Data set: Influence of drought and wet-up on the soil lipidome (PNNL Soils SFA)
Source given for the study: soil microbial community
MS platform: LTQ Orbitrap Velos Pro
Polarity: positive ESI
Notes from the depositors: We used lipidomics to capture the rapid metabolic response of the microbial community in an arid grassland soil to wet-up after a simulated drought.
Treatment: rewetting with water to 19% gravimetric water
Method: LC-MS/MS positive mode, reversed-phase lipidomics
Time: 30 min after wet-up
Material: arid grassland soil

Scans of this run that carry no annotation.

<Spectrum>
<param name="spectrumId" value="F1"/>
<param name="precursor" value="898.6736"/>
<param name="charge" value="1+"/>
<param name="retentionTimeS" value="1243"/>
<mz>880.6627 607.3348 354.1161 336.1300 232.0684</mz>
<intensity>20 6 46 100 5</intensity>
</Spectrum>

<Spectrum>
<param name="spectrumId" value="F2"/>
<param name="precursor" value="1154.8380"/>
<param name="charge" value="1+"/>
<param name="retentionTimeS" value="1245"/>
<mz>1136.8317 989.7540 675.3789 661.3802 657.4437 643.3741 625.3693 592.4453</mz>
<intensity>39 5 51 100 24 50 6 6</intensity>
</Spectrum>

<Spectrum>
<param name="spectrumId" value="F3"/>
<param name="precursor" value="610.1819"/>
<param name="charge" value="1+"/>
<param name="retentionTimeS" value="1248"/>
<mz>415.0358 400.9840 355.0692 326.9652 299.0611 285.0089 281.0505 266.9986 239.0944 221.0840 149.0446 147.0654</mz>
<intensity>10 16 100 4 9 13 23 17 6 34 10 8</intensity>
</Spectrum>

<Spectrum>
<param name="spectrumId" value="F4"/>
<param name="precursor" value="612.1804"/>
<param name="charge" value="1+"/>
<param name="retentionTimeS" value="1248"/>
<mz>417.0338 402.9818 357.0668 356.0697 355.0691 299.0608 287.0059 285.0088 283.0475 282.0507 281.0502 268.9954 266.9985 223.0804 222.0841 221.0839 149.0445 147.0652</mz>
<intensity>12 19 100 37 60 8 9 13 15 8 20 12 16 16 10 36 15 11</intensity>
</Spectrum>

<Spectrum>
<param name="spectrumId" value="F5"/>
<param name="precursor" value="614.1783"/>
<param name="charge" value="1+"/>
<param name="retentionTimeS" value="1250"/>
<mz>419.0309 404.9793 403.9813 402.9818 359.0644 358.0671 357.0667 356.0696 355.0690 287.0054 283.0473 281.0500 268.9954 223.0804 222.0842 221.0838 149.0444 147.0651</mz>
<intensity>11 16 9 11 61 44 100 28 19 14 20 11 17 30 12 23 13 10</intensity>
</Spectrum>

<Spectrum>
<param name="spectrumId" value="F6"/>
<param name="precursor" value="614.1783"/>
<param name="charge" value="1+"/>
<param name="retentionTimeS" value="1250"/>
<mz>596.9281 581.1262 375.0682 374.0838 373.0547 359.0090 358.0201 357.0304 356.0548 355.0267 283.0118 223.0262 221.0024</mz>
<intensity>9 11 4 3 5 67 48 100 25 18 5 4 3</intensity>
</Spectrum>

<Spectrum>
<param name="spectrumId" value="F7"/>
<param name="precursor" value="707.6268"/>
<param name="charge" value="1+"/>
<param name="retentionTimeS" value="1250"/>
<mz>689.6957 688.7667 648.6940 566.6336 552.7072 426.4143 425.4209 384.3368 367.3170 366.3466 338.3246 184.0658</mz>
<intensity>19 4 4 7 7 5 21 5 15 100 5 5</intensity>
</Spectrum>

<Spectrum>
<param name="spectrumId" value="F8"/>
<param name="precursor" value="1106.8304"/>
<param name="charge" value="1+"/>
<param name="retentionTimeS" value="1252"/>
<mz>1107.2332 1106.8313 1106.3407 1106.2333 1105.8348</mz>
<intensity>1 100 1 1 13</intensity>
</Spectrum>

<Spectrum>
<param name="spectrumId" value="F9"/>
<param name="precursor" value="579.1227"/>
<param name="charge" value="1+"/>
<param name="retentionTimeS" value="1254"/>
<mz>561.5368 560.5879 533.5800 491.0640 417.1111 416.2009 357.1194 355.9549 355.1065 341.4056 327.3262 315.2504 283.0963 282.2370 280.8949 223.1849 222.1553 221.0039</mz>
<intensity>67 100 8 17 23 9 37 8 16 9 10 12 12 13 14 14 9 29</intensity>
</Spectrum>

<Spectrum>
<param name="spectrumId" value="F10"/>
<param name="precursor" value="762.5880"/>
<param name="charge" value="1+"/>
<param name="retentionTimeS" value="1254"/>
<mz>744.7621 500.4495 498.3860 480.3761 185.9898 184.9890 183.9966</mz>
<intensity>7 8 7 4 7 25 100</intensity>
</Spectrum>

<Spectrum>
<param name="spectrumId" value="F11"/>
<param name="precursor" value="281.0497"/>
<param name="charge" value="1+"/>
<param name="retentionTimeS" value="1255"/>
<mz>267.1065 264.2865 263.1911 249.1697 245.2132 235.0278 221.0206 211.1492 209.0464 207.2501 203.1134 193.1328 160.0276 153.0843 147.0749 142.8692 138.8748 133.0782</mz>
<intensity>13 10 100 4 9 5 5 11 17 4 9 6 7 8 3 5 8 5</intensity>
</Spectrum>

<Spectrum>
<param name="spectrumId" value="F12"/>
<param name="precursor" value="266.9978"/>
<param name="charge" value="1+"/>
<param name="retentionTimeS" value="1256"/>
<mz>251.0286 249.1504 248.1481 240.8545 231.1196 221.2198 211.0345 209.1125 207.0954 184.9557 156.9479 141.1349 100.1007</mz>
<intensity>11 100 27 6 11 31 4 6 9 14 10 9 7</intensity>
</Spectrum>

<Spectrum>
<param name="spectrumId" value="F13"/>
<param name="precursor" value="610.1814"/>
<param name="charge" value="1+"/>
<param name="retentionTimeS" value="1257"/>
<mz>415.0356 400.9837 355.0691 326.9651 299.0609 285.0087 281.0503 266.9984 239.0943 221.0839 149.0445 147.0652</mz>
<intensity>10 15 100 3 9 13 24 16 6 34 10 8</intensity>
</Spectrum>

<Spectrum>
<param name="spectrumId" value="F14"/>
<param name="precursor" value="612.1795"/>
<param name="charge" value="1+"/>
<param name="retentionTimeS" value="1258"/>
<mz>417.0338 402.9815 357.0668 356.0696 355.0691 299.0609 287.0056 285.0085 283.0474 282.0509 281.0503 268.9958 266.9982 223.0802 222.0844 221.0838 149.0446 147.0653</mz>
<intensity>11 19 100 36 57 8 10 12 17 9 21 12 17 16 9 37 14 11</intensity>
</Spectrum>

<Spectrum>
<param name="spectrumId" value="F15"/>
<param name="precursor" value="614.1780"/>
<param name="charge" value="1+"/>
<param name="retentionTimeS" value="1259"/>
<mz>419.0323 417.0332 404.9795 402.9814 359.0644 358.0670 357.0669 356.0693 355.0692 287.0058 283.0476 281.0503 268.9952 223.0805 222.0849 221.0837 149.0446 147.0653</mz>
<intensity>10 8 14 10 64 44 100 26 19 14 21 9 19 28 13 22 13 9</intensity>
</Spectrum>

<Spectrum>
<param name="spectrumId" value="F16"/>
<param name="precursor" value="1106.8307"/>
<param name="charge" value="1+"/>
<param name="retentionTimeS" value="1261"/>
<mz>1106.9130 1106.1567</mz>
<intensity>100 27</intensity>
</Spectrum>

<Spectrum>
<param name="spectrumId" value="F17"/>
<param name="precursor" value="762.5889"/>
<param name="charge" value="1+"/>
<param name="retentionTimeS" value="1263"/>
<mz>744.6491 502.4086 500.4485 498.4725 480.3627 185.9763 185.0649 183.9914</mz>
<intensity>10 4 6 6 4 8 22 100</intensity>
</Spectrum>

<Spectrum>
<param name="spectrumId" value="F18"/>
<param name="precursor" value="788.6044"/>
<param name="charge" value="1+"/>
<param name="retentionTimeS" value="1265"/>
<mz>770.6826 186.0384 184.9966 184.0278</mz>
<intensity>4 13 26 100</intensity>
</Spectrum>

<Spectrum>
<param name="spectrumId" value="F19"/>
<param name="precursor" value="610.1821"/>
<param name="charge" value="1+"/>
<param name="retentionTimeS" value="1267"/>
<mz>418.9941 415.0354 400.9837 355.0690 326.9650 299.0608 285.0087 281.0502 266.9983 239.0943 221.0838 149.0445 147.0652</mz>
<intensity>3 9 20 100 5 11 21 30 25 7 41 14 11</intensity>
</Spectrum>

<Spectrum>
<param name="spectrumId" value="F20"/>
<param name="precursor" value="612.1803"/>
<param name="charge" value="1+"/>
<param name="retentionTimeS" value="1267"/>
<mz>417.0344 402.9812 357.0667 356.0696 355.0690 299.0610 287.0058 285.0085 283.0475 282.0506 281.0501 268.9949 266.9985 223.0800 222.0843 221.0838 149.0443 147.0651</mz>
<intensity>13 17 100 36 64 8 11 12 16 9 22 12 15 16 10 38 15 12</intensity>
</Spectrum>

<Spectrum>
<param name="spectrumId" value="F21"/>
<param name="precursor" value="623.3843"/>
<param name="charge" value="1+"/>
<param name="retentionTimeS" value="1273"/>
<mz>606.6290 605.6439 567.3368 511.3027</mz>
<intensity>17 15 100 11</intensity>
</Spectrum>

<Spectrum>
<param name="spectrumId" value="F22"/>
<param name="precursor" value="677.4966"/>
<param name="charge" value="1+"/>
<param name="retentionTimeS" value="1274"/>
<mz>659.6516 658.7980 151.0020</mz>
<intensity>13 7 100</intensity>
</Spectrum>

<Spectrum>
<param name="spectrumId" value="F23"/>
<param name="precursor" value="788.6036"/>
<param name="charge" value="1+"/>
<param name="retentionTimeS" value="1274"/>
<mz>770.6716 663.6585 564.4894 421.4128 186.0017 185.0126 184.0087</mz>
<intensity>16 6 10 3 10 28 100</intensity>
</Spectrum>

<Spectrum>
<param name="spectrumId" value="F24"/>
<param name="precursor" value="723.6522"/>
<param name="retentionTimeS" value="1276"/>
<mz>705.8367 663.7643 440.5226 439.5208 399.4213 398.4870 393.4486 382.4134 381.4363</mz>
<intensity>3 8 25 17 6 4 4 7 100</intensity>
</Spectrum>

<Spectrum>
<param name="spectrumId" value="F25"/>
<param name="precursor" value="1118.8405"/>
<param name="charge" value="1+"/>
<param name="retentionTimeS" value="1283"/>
<mz>1118.8422 143.0701 111.0436</mz>
<intensity>100 2 1</intensity>
</Spectrum>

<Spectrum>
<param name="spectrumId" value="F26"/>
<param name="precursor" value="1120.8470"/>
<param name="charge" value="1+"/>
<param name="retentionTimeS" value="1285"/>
<mz>1120.8455 143.0701</mz>
<intensity>100 1</intensity>
</Spectrum>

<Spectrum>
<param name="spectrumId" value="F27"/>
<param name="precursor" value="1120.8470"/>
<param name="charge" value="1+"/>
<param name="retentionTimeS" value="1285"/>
<mz>1120.9692 1120.2618</mz>
<intensity>100 98</intensity>
</Spectrum>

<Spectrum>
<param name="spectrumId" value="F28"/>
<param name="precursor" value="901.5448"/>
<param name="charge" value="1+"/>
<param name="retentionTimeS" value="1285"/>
<mz>884.6477 883.5411 873.6384 623.2902 605.2939</mz>
<intensity>3 100 19 35 62</intensity>
</Spectrum>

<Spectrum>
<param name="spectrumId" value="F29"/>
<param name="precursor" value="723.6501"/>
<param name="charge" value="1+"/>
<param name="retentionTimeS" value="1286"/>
<mz>723.6499 472.3973 441.3941 440.3918 439.3882 399.3293 398.3248 382.3211 381.3182 380.3151 379.3036 378.2991 367.3029 366.3004 266.2555 265.2517 117.0735 116.0702</mz>
<intensity>100 2 3 13 7 2 2 10 50 39 2 2 2 2 2 2 2 15</intensity>
</Spectrum>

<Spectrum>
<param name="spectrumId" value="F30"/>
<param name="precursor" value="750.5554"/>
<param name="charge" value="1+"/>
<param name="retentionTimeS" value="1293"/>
<mz>607.3862 551.3287 521.9059 500.3925 498.3765 495.2629 493.0488 488.3937 486.3786 470.3840 462.9315 439.1615 437.7401 376.2916 309.2566 279.9662 236.1476 184.0723</mz>
<intensity>53 92 16 62 100 97 15 38 38 19 15 19 14 15 15 15 25 84</intensity>
</Spectrum>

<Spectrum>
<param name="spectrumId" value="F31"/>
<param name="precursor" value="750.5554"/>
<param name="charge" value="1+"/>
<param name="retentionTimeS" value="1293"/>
<mz>733.7522 732.6835 731.6244 663.5033 609.6660 607.2819 500.5377 499.4416 498.3446 488.1453 486.3597 480.3856 470.3917 468.4814</mz>
<intensity>5 33 6 100 4 13 8 3 23 5 7 6 6 5</intensity>
</Spectrum>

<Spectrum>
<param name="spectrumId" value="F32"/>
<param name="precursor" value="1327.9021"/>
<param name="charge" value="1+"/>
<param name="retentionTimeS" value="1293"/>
<mz>1310.3840 665.4766 664.5501 663.5889 609.4468 608.4669 607.3958 553.4443 552.4240 551.3558 497.3483 496.4006 495.3872 440.3820 439.2858</mz>
<intensity>3 53 100 68 16 36 29 10 23 24 9 35 28 4 4</intensity>
</Spectrum>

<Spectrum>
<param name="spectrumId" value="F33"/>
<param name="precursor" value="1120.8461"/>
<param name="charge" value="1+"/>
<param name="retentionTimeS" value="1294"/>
<mz>1120.9470 1120.2609</mz>
<intensity>100 15</intensity>
</Spectrum>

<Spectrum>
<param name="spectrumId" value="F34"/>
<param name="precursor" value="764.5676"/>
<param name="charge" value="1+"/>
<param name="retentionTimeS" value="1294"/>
<mz>500.3929 186.0771 185.0766 184.0728 102.1272</mz>
<intensity>3 9 22 100 25</intensity>
</Spectrum>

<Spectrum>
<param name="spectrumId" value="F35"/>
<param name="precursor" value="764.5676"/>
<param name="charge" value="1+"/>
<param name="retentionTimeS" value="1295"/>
<mz>747.7419 746.3779 609.6234 510.4993 500.4239 482.4511 341.3393 186.0617 185.0610 184.0718</mz>
<intensity>7 23 20 4 16 16 3 13 32 100</intensity>
</Spectrum>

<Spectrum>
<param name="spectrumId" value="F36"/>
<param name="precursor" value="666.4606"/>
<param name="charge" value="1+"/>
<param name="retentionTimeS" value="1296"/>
<mz>648.5905 610.3988 609.3966 554.3368 553.3337 552.3317 498.2737 497.2708 496.2694 495.2537 442.2108 441.2087 440.2065 296.2564 278.2469 261.2208 260.2373</mz>
<intensity>14 31 7 94 52 10 93 100 30 5 9 14 5 3 8 4 5</intensity>
</Spectrum>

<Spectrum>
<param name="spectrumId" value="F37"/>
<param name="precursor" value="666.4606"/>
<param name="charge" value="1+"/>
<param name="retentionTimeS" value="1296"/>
<mz>648.6586 611.0460 610.4418 609.5388 608.6368 554.3797 553.4080</mz>
<intensity>21 4 100 35 5 12 8</intensity>
</Spectrum>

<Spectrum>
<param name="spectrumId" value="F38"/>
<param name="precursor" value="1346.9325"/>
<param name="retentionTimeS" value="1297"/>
<mz>1330.0933 1328.8800 1327.9294 1287.2363 1284.2020 1247.7795 1068.6127 952.7396 929.1938 918.5708 903.6238 803.5219 686.6690 611.5189 515.4213 484.3410 482.3210 407.3220</mz>
<intensity>100 31 15 48 45 13 8 9 35 61 17 21 22 11 12 27 9 11</intensity>
</Spectrum>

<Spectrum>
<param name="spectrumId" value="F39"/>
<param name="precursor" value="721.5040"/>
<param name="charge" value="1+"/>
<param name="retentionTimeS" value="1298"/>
<mz>704.3214 703.6064 689.7806 676.9386 665.5518 664.8628 653.4203 580.7372 579.6297 566.5569 565.5669 522.7834 398.4407 381.3691 380.2623 373.1120 366.3248 184.0051</mz>
<intensity>5 41 7 6 5 10 6 8 7 37 15 5 7 9 100 4 7 18</intensity>
</Spectrum>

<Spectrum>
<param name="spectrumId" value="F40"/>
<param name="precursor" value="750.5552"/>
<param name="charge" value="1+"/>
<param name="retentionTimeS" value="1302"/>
<mz>673.2728 647.7535 607.3799 605.2760 593.6978 575.4980 500.3958 498.3766 496.2338 495.2431 486.3772 480.3879 387.9255 359.1709 327.0640 290.7069 236.1497 184.0735</mz>
<intensity>33 40 39 32 31 30 64 100 89 59 60 40 29 33 44 33 50 79</intensity>
</Spectrum>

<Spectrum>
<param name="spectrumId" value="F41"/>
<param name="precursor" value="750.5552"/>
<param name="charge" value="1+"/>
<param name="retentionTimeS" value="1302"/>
<mz>732.7592 731.6874 714.7002 663.5923 662.8539 625.7460 609.6149 607.5083 581.7218 500.4880 498.4735 488.4159 486.3621 470.6898 468.4724 393.4089 184.0547</mz>
<intensity>77 17 10 100 16 3 7 8 8 10 15 4 5 5 6 3 4</intensity>
</Spectrum>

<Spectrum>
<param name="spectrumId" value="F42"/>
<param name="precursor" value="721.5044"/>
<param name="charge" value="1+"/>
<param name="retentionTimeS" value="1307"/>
<mz>696.5579 693.4799 685.5735 674.7239 611.4477 607.3713 580.5374 566.5219 495.2362 468.9631 439.3876 380.3154 291.0586 247.3026 185.0785 184.0729 166.0709 116.0701</mz>
<intensity>6 5 6 5 6 11 16 21 18 6 29 100 5 6 5 65 6 11</intensity>
</Spectrum>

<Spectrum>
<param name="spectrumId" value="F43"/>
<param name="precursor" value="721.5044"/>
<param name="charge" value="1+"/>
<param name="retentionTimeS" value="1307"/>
<mz>704.7310 703.7452 702.7151 689.6625 685.9403 675.7875 665.5185 662.7111 653.4092 619.3353 581.4606 580.6761 579.9053 566.6260 565.6022 439.4831 398.4485 380.3308</mz>
<intensity>12 84 40 9 9 6 10 8 13 7 11 72 14 86 32 19 7 100</intensity>
</Spectrum>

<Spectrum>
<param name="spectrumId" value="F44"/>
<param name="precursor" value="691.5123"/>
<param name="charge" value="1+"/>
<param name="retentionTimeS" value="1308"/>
<mz>164.0925 151.0610 150.0771</mz>
<intensity>4 100 23</intensity>
</Spectrum>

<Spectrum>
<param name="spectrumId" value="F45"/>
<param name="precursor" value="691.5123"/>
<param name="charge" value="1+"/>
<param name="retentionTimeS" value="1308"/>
<mz>673.6511 672.7475 550.5873 523.4529 164.0227 150.9933 150.0493</mz>
<intensity>21 7 24 18 3 100 11</intensity>
</Spectrum>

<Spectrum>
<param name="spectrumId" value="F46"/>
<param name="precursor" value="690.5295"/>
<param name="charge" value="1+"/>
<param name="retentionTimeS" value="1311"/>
<mz>672.6663 549.5731 164.0381</mz>
<intensity>9 8 100</intensity>
</Spectrum>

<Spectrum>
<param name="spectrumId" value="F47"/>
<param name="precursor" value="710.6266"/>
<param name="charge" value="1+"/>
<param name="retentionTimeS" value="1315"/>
<mz>692.7167 691.6951 489.4785 488.4843 486.5078</mz>
<intensity>23 4 8 100 13</intensity>
</Spectrum>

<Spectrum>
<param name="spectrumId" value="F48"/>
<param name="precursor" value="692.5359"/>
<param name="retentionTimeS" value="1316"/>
<mz>692.5353 165.0967 164.0925</mz>
<intensity>100 4 14</intensity>
</Spectrum>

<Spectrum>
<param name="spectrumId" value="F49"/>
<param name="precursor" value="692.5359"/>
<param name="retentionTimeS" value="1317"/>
<mz>674.6729 165.0166 164.0328</mz>
<intensity>4 31 100</intensity>
</Spectrum>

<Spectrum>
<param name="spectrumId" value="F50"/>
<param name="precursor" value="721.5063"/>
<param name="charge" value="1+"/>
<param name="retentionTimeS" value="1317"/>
<mz>703.6194 702.6364 653.3270 580.5771 579.6080 566.6241 439.4750 380.2880 184.0270</mz>
<intensity>18 10 3 100 18 4 6 18 3</intensity>
</Spectrum>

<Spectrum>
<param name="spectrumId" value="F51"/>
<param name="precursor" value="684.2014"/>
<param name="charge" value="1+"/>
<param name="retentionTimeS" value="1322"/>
<mz>475.0022 429.0876 400.9839 359.0276 355.0692 341.0171 299.0611 285.0089 281.0504 266.9985 239.0943 225.0425 223.0631 221.0840 207.0320 149.0446 147.0653</mz>
<intensity>5 32 14 39 53 100 6 8 18 11 7 14 5 39 14 17 12</intensity>
</Spectrum>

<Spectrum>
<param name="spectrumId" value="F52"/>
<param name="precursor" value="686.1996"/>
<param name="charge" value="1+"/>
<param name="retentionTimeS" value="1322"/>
<mz>431.0861 429.0875 361.0252 360.0277 359.0276 357.0668 356.0699 355.0692 343.0147 342.0173 341.0170 281.0504 225.0427 223.0794 221.0839 207.0318 149.0445 147.0653</mz>
<intensity>42 20 39 21 37 54 28 47 100 51 90 19 20 18 59 19 29 24</intensity>
</Spectrum>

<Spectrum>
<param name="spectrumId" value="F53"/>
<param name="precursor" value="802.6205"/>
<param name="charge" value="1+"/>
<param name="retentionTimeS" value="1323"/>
<mz>784.6205 185.9892 185.0304 183.9772</mz>
<intensity>14 10 25 100</intensity>
</Spectrum>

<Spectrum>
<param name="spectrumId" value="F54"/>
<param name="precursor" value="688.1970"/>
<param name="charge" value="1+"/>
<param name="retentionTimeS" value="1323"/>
<mz>433.0828 431.0853 361.0249 359.0621 358.0662 357.0666 356.0698 355.0693 345.0125 344.0145 343.0144 342.0168 341.0169 223.0802 222.0837 221.0839 149.0443 147.0651</mz>
<intensity>24 29 40 23 25 58 18 18 40 43 100 35 35 33 17 35 23 18</intensity>
</Spectrum>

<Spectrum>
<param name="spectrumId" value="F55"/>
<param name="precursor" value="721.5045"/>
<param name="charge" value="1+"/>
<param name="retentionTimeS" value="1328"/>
<mz>704.6334 703.6611 702.6837 689.7051 688.7017 685.6180 684.8129 665.5112 663.6635 661.6373 653.3960 637.3710 619.3781 580.5998 579.5827 565.7364 439.5012 380.3351</mz>
<intensity>10 100 63 8 5 11 7 5 7 5 14 6 9 89 36 11 13 48</intensity>
</Spectrum>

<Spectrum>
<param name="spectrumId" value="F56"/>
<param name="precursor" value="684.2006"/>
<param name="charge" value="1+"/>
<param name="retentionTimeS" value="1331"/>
<mz>475.0020 429.0872 400.9836 359.0274 355.0691 341.0169 299.0608 285.0085 281.0502 266.9985 239.0942 225.0424 223.0631 221.0838 207.0318 149.0445 147.0653</mz>
<intensity>6 30 13 38 55 100 6 9 17 12 7 14 5 41 13 15 13</intensity>
</Spectrum>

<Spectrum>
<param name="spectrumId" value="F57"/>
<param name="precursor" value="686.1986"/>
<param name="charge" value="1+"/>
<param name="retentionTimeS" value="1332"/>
<mz>431.0856 429.0869 361.0251 360.0272 359.0272 357.0667 356.0692 355.0690 343.0144 342.0169 341.0166 281.0505 225.0423 223.0795 221.0838 207.0318 149.0444 147.0652</mz>
<intensity>41 17 42 16 33 50 25 47 100 48 90 19 20 21 54 17 25 23</intensity>
</Spectrum>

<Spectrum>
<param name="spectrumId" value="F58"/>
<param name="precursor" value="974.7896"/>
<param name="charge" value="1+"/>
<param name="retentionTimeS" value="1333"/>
<mz>974.7878 143.0701 115.0751 111.0436</mz>
<intensity>100 4 1 1</intensity>
</Spectrum>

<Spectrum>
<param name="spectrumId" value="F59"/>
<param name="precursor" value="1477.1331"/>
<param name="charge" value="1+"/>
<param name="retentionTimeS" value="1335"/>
<mz>1459.1317 1442.1931 1230.1141 1211.9596 1204.0066 1185.9785 1154.0344 1119.9240 1101.9622 1087.9607 1069.9766 1055.9705 1038.0621 1024.0005 1005.8983 992.0309 973.9014 956.0096</mz>
<intensity>5 7 10 7 8 11 5 25 14 100 32 66 18 35 10 10 8 6</intensity>
</Spectrum>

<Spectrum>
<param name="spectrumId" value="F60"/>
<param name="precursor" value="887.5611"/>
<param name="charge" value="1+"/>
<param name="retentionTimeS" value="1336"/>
<mz>887.5640 859.5620 827.5450 609.2603 608.2560 607.2510 593.2747 592.2663 580.2622 575.2643 549.2393 548.2355 547.2870 547.2183 533.2537 515.2430 487.2478 473.2323</mz>
<intensity>100 8 17 35 45 20 24 13 6 68 31 37 8 9 8 40 8 15</intensity>
</Spectrum>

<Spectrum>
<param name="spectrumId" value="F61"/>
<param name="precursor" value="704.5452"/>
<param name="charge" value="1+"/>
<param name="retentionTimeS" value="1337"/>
<mz>686.7469 563.6797 165.0457 164.0179</mz>
<intensity>7 18 3 100</intensity>
</Spectrum>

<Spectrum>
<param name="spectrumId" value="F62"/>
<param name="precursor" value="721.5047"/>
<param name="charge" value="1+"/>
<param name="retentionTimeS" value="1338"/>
<mz>704.5742 703.6052 702.7141 685.7147 665.4830 663.5710 653.3331 619.4078 581.1862 580.5591 579.5426 439.3909 409.3687 406.4150 381.3162 380.2883 352.2332 351.2448</mz>
<intensity>9 100 53 9 6 6 13 8 10 64 12 7 11 5 11 44 6 5</intensity>
</Spectrum>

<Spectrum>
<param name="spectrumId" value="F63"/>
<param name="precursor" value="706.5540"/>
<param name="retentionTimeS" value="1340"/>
<mz>706.5480 184.0728 165.0968 164.0926 104.1065</mz>
<intensity>100 1 3 12 1</intensity>
</Spectrum>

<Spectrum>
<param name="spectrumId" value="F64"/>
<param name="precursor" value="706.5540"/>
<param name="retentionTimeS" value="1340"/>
<mz>688.7178 687.7382 165.0431 164.0807</mz>
<intensity>4 3 29 100</intensity>
</Spectrum>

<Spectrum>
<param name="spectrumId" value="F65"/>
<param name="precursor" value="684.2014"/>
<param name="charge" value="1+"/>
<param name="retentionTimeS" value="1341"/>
<mz>665.6005 475.0006 429.0874 400.9838 359.0274 355.0689 341.0168 299.0609 285.0086 281.0501 266.9984 239.0939 225.0423 223.0635 221.0837 207.0320 149.0444 147.0652</mz>
<intensity>4 4 22 15 39 43 100 7 11 17 13 6 14 5 36 12 16 14</intensity>
</Spectrum>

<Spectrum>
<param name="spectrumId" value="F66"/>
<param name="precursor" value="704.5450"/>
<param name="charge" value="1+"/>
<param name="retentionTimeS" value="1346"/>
<mz>686.7158 563.5357 164.9916 164.0198</mz>
<intensity>5 16 6 100</intensity>
</Spectrum>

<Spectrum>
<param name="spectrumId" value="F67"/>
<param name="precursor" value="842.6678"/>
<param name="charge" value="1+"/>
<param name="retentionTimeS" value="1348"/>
<mz>842.6739 827.1412 798.6807 765.3044 699.7409 662.5986 565.6284 446.2664 445.2797 391.4308 366.0490 334.2392 184.0730 168.9867 154.8389 145.1100 111.9395 106.8836</mz>
<intensity>100 7 34 6 7 11 7 7 6 7 6 14 15 6 5 5 7 6</intensity>
</Spectrum>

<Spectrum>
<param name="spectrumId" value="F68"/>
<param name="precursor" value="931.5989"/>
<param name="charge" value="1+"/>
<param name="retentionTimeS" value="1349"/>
<mz>931.5914 857.5558 653.2956 652.2866 621.2756 593.2763</mz>
<intensity>37 4 100 40 15 52</intensity>
</Spectrum>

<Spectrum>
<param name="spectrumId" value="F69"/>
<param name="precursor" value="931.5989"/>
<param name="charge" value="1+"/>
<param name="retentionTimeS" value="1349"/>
<mz>899.5624 871.6171 857.5997 654.3884 653.3492 652.3671 593.3384</mz>
<intensity>26 5 12 8 100 9 23</intensity>
</Spectrum>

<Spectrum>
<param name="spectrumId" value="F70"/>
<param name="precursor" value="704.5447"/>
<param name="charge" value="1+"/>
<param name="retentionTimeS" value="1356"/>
<mz>688.4656 687.5538 686.6384 685.6439 672.6805 669.5620 668.6076 667.6672 658.6734 563.5084 164.0043 150.0418</mz>
<intensity>3 10 88 27 5 4 13 4 4 50 100 4</intensity>
</Spectrum>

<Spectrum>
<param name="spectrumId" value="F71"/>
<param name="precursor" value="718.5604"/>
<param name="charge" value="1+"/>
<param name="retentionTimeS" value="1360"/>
<mz>718.5625 164.0926</mz>
<intensity>100 49</intensity>
</Spectrum>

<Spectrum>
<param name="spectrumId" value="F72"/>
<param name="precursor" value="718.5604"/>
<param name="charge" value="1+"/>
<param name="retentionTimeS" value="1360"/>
<mz>700.6658 699.7102 577.5715 164.0157</mz>
<intensity>14 7 100 59</intensity>
</Spectrum>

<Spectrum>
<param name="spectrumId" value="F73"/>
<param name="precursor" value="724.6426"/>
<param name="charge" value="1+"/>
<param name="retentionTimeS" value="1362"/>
<mz>706.6934 705.6821 489.4343 488.4409 486.4902 380.3547</mz>
<intensity>7 3 14 100 7 4</intensity>
</Spectrum>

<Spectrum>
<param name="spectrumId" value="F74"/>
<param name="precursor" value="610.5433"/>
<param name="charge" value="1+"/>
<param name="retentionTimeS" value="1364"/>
<mz>592.5643 578.5489 574.5541 352.3561 338.3408 334.3457 320.3302 298.2728 284.2939 282.2779 272.2576 266.2834 109.1008 95.0849</mz>
<intensity>100 14 12 5 28 3 21 3 5 3 11 5 3 3</intensity>
</Spectrum>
